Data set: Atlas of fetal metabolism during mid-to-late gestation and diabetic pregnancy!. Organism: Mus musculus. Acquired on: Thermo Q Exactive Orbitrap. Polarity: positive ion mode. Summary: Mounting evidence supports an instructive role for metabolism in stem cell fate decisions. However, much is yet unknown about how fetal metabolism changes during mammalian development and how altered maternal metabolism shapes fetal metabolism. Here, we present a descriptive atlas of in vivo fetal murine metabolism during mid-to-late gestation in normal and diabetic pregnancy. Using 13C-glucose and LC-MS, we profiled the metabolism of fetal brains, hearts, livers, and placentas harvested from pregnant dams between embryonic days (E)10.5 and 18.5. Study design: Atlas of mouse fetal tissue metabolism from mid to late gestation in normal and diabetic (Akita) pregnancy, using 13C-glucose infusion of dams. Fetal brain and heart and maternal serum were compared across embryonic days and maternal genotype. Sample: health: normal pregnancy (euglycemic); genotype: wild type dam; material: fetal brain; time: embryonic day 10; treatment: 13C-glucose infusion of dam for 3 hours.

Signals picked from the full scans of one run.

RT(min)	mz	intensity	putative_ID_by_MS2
1.41	504.322	3.6e7
1.41	654.330	1.9e7
1.41	904.588	2.0e6
1.41	836.541	1.3e6
1.41	637.302	1.2e6
1.41	72.703	1.1e6
1.41	487.295	1.1e6
1.41	389.253	1.1e6
1.41	801.549	9.3e5
1.41	812.541	6.7e5
1.41	672.340	5.3e5
1.41	84.508	4.9e5
1.41	748.524	4.3e5
1.41	788.543	4.2e5
1.41	540.425	4.2e5
1.41	876.557	4.0e5
1.41	762.529	4.0e5
1.41	808.511	3.6e5
1.46	638.335	7.2e6
1.46	808.582	5.2e6
1.46	806.567	4.5e6
1.46	918.574	3.2e6
1.46	902.576	2.5e6
1.46	780.551	2.4e6
1.46	768.567	2.0e6
1.46	834.598	1.9e6
1.46	832.582	1.7e6
1.46	351.242	1.6e6
1.46	830.568	1.4e6
1.46	766.533	1.4e6
1.46	419.314	1.3e6
1.46	754.536	1.2e6
1.46	441.787	1.1e6
1.46	256.850	1.1e6
1.46	452.456	9.9e5
1.46	621.308	8.2e5
1.46	680.478	8.1e5
1.46	526.359	7.2e5
1.46	527.334	6.7e5
1.46	724.525	6.6e5
1.46	790.535	6.5e5
1.46	764.518	6.4e5
1.46	628.193	6.0e5
1.46	804.551	5.5e5
1.46	668.420	5.3e5
1.46	702.211	5.3e5
1.46	467.278	5.1e5
1.46	544.362	4.6e5
1.46	86.951	4.4e5
1.46	778.535	3.9e5
1.46	434.779	3.9e5
1.46	792.548	3.8e5
1.46	854.567	3.6e5
1.46	716.519	3.6e5
1.50	732.551	1.8e7
1.50	502.315	1.8e7	C29H44NO6+
1.50	760.582	1.5e7	PC 34:1, C42H82NO8P [M+H]+
1.50	758.567	1.5e7
1.50	782.566	8.7e6
1.50	784.582	7.0e6
1.50	730.536	4.9e6
1.50	786.598	4.8e6	PC 36:2, C44H84NO8P [M+H]+
1.50	452.287	4.8e6
1.50	756.551	4.3e6
1.50	706.535	4.2e6	PC 30:0, C38H76NO8P [M+H]+
1.50	810.597	3.4e6	PC 38:4, C46H84NO8P [M+H]+
1.50	485.288	3.0e6
1.50	704.520	2.7e6
1.50	452.061	2.6e6
1.50	391.283	2.3e6
1.50	338.340	2.2e6
1.50	384.771	2.0e6
1.50	466.174	1.6e6
1.50	155.069	1.4e6
1.50	836.612	1.2e6
1.50	81.394	1.0e6
1.50	317.195	1.0e6
1.50	299.257	8.5e5
1.50	740.519	6.9e5
1.50	453.425	6.4e5
1.50	496.347	5.9e5
1.50	750.539	5.6e5
1.50	388.340	5.3e5
1.50	145.121	5.3e5
1.50	718.536	4.8e5
1.50	293.190	4.6e5
1.50	371.314	4.4e5
1.50	742.535	4.3e5
1.50	84.620	4.0e5
1.50	149.023	3.7e5
1.55	452.320	7.5e8
1.55	734.565	6.1e6
1.55	354.284	3.0e6
1.55	435.294	2.7e6
1.55	619.612	2.5e6
1.55	310.309	2.4e6
1.55	591.580	2.3e6
1.55	282.291	1.7e6
1.55	452.576	1.5e6
1.55	113.079	1.4e6
1.55	282.221	1.3e6
1.55	593.595	9.7e5
1.55	450.377	8.4e5
1.55	746.603	8.1e5
1.55	678.504	7.9e5
1.55	84.509	7.7e5
1.55	101.095	7.2e5
1.55	111.043	6.9e5
1.55	282.232	6.7e5
1.55	282.215	6.7e5
1.55	91.286	6.6e5
1.55	728.520	6.2e5
1.55	376.341	5.9e5
1.55	379.247	5.6e5
1.55	89.059	5.5e5
1.55	744.551	5.4e5
1.55	468.190	4.8e5
1.55	271.226	4.7e5
1.55	288.252	4.7e5
1.55	81.505	4.6e5
1.55	457.276	4.5e5
1.55	72.044	4.4e5
1.55	394.352	4.3e5
1.55	312.325	4.1e5
1.55	744.586	3.9e5
1.55	718.572	3.8e5
1.55	283.332	3.8e5
1.55	84.396	3.7e5
1.55	113.330	3.6e5
1.55	916.559	3.5e5
1.60	282.278	5.0e8
1.60	563.549	2.4e8
1.60	299.305	2.5e7	C18H39N2O+
1.60	284.294	1.4e7
1.60	322.221	8.3e6
1.60	263.236	4.6e6	C18H31O+
1.60	452.216	3.5e6
1.60	265.252	2.6e6
1.60	452.278	1.6e6
1.60	466.300	1.5e6
1.60	404.218	1.5e6
1.60	396.258	1.3e6
1.60	452.436	1.2e6
1.60	279.158	1.0e6
1.60	70.569	9.2e5
1.60	408.295	9.1e5
1.60	442.335	8.7e5
1.60	324.273	8.6e5
1.60	280.210	8.1e5
1.60	372.273	6.5e5
1.60	746.567	6.1e5
1.60	484.383	5.1e5
1.60	140.885	4.9e5
1.60	794.601	4.9e5
1.60	704.574	4.8e5
1.60	341.315	4.6e5
1.60	323.305	4.2e5
1.60	297.242	4.1e5
1.60	498.362	3.8e5
1.60	184.169	3.5e5
1.60	71.085	3.5e5
1.64	280.263	1.3e8
1.64	561.534	4.7e7
1.64	537.534	2.7e7	C34H69N2O2+
1.64	404.205	2.5e7	C22H30NO6+
1.64	256.263	2.1e7
1.64	297.289	1.4e7
1.64	308.206	7.3e6
1.64	387.179	7.1e6
1.64	298.273	6.6e6
1.64	278.247	5.6e6
1.64	559.518	3.2e6
1.64	243.182	2.9e6
1.64	366.247	2.3e6
1.64	282.331	2.3e6
1.64	291.179	1.5e6
1.64	282.404	1.3e6
1.64	352.232	1.2e6
1.64	387.192	1.1e6
1.64	705.524	1.0e6
1.64	452.449	9.3e5
1.64	361.172	8.7e5
1.64	282.304	7.7e5
1.64	563.704	7.1e5
1.64	382.278	6.9e5
1.64	390.320	6.9e5
1.64	500.378	5.8e5
1.64	563.608	5.2e5
1.64	452.184	5.2e5
1.64	267.122	5.1e5
1.64	286.236	4.7e5
1.64	737.574	4.5e5
1.64	452.399	4.2e5
1.64	764.594	4.1e5
1.64	362.757	3.6e5
1.64	350.325	3.6e5
1.69	316.320	7.2e6	C19H42NO2+
1.69	296.257	5.4e6
1.69	535.518	2.5e6
1.69	294.242	2.1e6
1.69	228.231	2.0e6
1.69	509.503	1.9e6
1.69	219.187	1.5e6
1.69	314.268	1.5e6
1.69	339.097	1.2e6
1.69	403.173	1.1e6
1.69	452.258	1.1e6
1.69	282.248	1.0e6
1.69	384.294	9.9e5
1.69	282.342	9.8e5
1.69	452.391	9.8e5
1.69	312.252	9.2e5
1.69	247.241	8.4e5
1.69	245.226	8.2e5
1.69	282.156	7.8e5
1.69	324.237	7.7e5
1.69	358.367	7.0e5
1.69	305.195	6.2e5
1.69	544.338	5.8e5
1.69	249.169	5.5e5
1.69	540.553	4.8e5
1.69	668.453	4.8e5
1.69	418.242	4.8e5
1.69	485.356	4.6e5
1.69	563.464	4.5e5
1.69	280.312	4.5e5
1.69	295.273	4.3e5
1.69	282.210	4.1e5
1.69	330.263	3.9e5
1.69	273.289	3.5e5
1.74	199.180	8.0e6	C11H23N2O+
1.74	419.169	2.4e6
1.74	420.200	1.9e6
1.74	316.283	1.8e6
1.74	436.195	1.6e6
1.74	703.572	1.0e6
1.74	283.116	9.9e5
1.74	326.252	9.8e5
1.74	282.309	9.7e5
1.74	401.158	9.2e5
1.74	309.226	9.1e5
1.74	200.200	8.4e5
1.74	266.195	7.2e5
1.74	282.253	7.1e5
1.74	481.472	7.0e5
1.74	452.269	6.9e5
1.74	310.237	6.8e5
1.74	452.072	6.6e5
1.74	357.346	6.6e5
1.74	198.185	6.3e5
1.74	330.335	6.2e5
1.74	280.214	5.7e5
1.74	228.195	5.5e5
1.74	522.354	5.4e5
1.74	268.211	4.8e5
1.74	255.158	4.8e5
1.74	276.231	4.7e5
1.74	270.242	4.7e5
1.74	292.226	4.2e5
1.74	212.200	3.5e5
1.79	288.289	3.2e7
1.79	258.278	7.4e6
1.79	225.195	6.2e6	C13H24N2O [M+H]+
1.79	163.132	5.1e6
1.79	279.093	2.2e6
1.79	251.184	2.2e6
1.79	180.159	1.8e6
1.79	524.370	1.8e6
1.79	511.518	1.1e6
1.79	282.313	9.4e5
1.79	563.586	7.3e5
1.79	280.316	6.6e5
1.79	400.340	5.5e5
1.79	506.466	5.4e5
1.79	266.255	5.1e5
1.79	292.239	4.9e5
1.79	282.238	4.6e5
1.79	242.174	4.2e5
1.79	454.292	4.1e5
1.79	272.185	4.0e5
1.79	181.122	3.8e5
1.79	191.127	3.8e5
1.79	89.059	3.7e5
1.79	198.148	3.4e5
1.83	230.247	1.5e7
1.83	171.149	6.2e6
1.83	496.337	3.5e6
1.83	520.338	8.1e5
1.83	186.148	6.8e5
1.83	109.101	3.6e5
1.83	301.320	3.6e5
1.83	283.154	3.5e5
1.88	301.284	3.4e6
1.88	172.133	3.3e6	C9H18NO2+
1.88	241.190	2.2e6
1.88	193.143	1.4e6
1.88	282.243	7.1e5
1.88	229.190	7.0e5
1.88	210.169	7.0e5
1.88	343.294	6.3e5
1.88	344.227	5.3e5
1.88	434.180	4.7e5
1.88	300.289	4.2e5
1.88	264.208	4.0e5
1.88	155.106	3.8e5
1.88	212.164	3.6e5
1.93	302.195	4.0e6
1.93	135.101	3.0e6
1.93	190.143	1.5e6
1.93	300.199	1.1e6
1.93	221.169	1.1e6
1.93	179.063	1.0e6
1.93	152.128	6.6e5
1.93	158.096	6.4e5
1.93	170.153	5.5e5
1.98	192.159	3.6e8	Triisopropanolamine, C9H21NO3 [M+H]+
1.98	201.159	2.4e7
1.98	174.148	4.1e6
1.98	184.133	1.9e6
1.98	285.289	1.7e6
1.98	256.174	1.3e6
1.98	156.138	8.6e5
1.98	256.130	8.3e5
1.98	193.156	8.0e5
1.98	239.148	7.6e5
1.98	158.117	5.3e5
1.98	204.122	4.6e5	C9H18NO4+
1.98	196.096	3.9e5
1.98	218.138	3.7e5
2.02	100.076	1.8e6
2.02	247.166	1.6e6
2.02	282.294	1.2e6
2.02	192.166	6.1e5
2.02	229.154	4.6e5
2.02	301.127	4.0e5
2.07	200.145	3.0e6
2.07	171.112	1.9e6	C8H15N2O2+
2.07	199.148	8.5e5
2.07	187.144	8.5e5
2.07	114.091	6.4e5
2.12	304.260	8.1e5
2.12	342.310	3.6e5
2.23	198.052	3.6e6	C5H13NO5P+
2.23	181.026	2.0e6	C5H10O5P+
2.23	222.052	3.4e5
2.28	208.154	6.7e5
2.28	170.117	4.1e5
2.28	381.296	3.8e5
2.28	385.341	3.8e5
2.33	298.096	4.8e6	5'-methylthioadenosine, C11H15N5O3S [M+H]+
2.33	118.086	8.4e5	C5H12NO2+
2.33	120.056	4.2e5
2.33	282.230	3.6e5
2.38	188.128	5.7e5
2.38	190.107	3.7e5	C8H16NO4+
2.44	240.143	8.3e5
2.49	223.117	1.1e6	C9H19O6+
2.54	123.055	8.2e6	C6H6N2O [M+H]+
2.54	144.982	3.4e5
2.59	202.180	2.2e6
2.59	246.169	6.2e5
2.69	153.065	2.2e6	C7H9N2O2+
3.01	232.154	6.4e6	C11H22NO4+
3.06	134.081	7.4e5
3.21	134.081	1.4e6
3.32	234.076	1.4e6
3.37	242.099	2.4e6	pantothenic acid, C9H17NO5 [M+Na]+
3.42	134.027	5.1e5
3.42	461.209	3.5e5	C18H34N2NaO10+
3.48	220.117	2.5e7	pantothenic acid, C9H17NO5 [M+H]+
3.48	268.103	1.8e6	C10H14N5O4+
3.53	323.180	3.7e5
3.58	202.107	4.0e5
3.58	258.108	3.8e5
3.63	118.086	7.1e5
3.63	114.055	3.9e5	C5H8NO2+
3.69	136.061	4.9e6
3.69	132.065	1.4e6	C5H10NO3+
3.69	144.065	5.1e5
3.69	239.138	4.3e5	C12H19N2O3+
3.79	218.138	1.6e6
3.85	114.066	5.6e6
3.90	166.073	5.2e5
3.95	158.117	1.5e6	C8H16NO2+
3.95	118.086	7.7e5
3.95	237.086	3.8e5
3.95	276.180	3.5e5
4.00	166.086	5.2e7	C9H12NO2+
4.00	120.081	6.0e6	C8H10N+
4.00	377.173	6.4e5
4.00	226.081	4.5e5
4.00	114.055	4.3e5
4.05	332.169	5.2e5
4.11	184.117	1.2e6	C6H18NO5+
4.11	137.080	4.0e5
4.16	362.085	5.5e5
4.16	189.073	4.9e5
4.22	137.080	4.9e5
4.27	144.102	1.9e6	C7H14NO2+
4.27	132.066	5.4e5
